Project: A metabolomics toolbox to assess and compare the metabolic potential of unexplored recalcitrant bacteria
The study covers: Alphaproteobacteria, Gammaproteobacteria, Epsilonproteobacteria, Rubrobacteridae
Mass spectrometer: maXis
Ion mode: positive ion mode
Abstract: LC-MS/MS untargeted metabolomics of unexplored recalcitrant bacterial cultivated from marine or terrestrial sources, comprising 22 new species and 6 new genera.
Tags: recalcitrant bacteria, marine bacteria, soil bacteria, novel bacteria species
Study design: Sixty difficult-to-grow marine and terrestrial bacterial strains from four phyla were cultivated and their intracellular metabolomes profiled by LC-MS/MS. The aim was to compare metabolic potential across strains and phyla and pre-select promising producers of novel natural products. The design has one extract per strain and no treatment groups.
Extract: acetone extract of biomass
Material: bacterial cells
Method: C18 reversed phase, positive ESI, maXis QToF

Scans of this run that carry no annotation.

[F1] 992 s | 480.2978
480.297/100 307.264/10 478.282/8 478.784/6 105.070/6

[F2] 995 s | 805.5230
805.525/100 307.262/3

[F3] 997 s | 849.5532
849.551/100

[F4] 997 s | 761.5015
761.500/100 307.261/3

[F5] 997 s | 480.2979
480.297/100 307.264/9 478.321/8 434.257/4 435.260/4 245.227/4 81.070/4 89.059/3 133.085/3

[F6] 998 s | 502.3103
502.309/100 307.262/9 308.265/3

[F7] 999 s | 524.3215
524.322/100 307.263/10 308.265/3

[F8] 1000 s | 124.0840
124.087/100 122.096/16 83.060/8

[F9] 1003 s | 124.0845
124.087/100 122.096/13 83.060/7

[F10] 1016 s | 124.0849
124.087/100 122.096/16 83.060/7 82.066/5

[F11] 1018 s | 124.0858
124.087/100 122.097/13

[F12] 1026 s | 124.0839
124.087/100 122.096/12 83.060/6 84.959/3
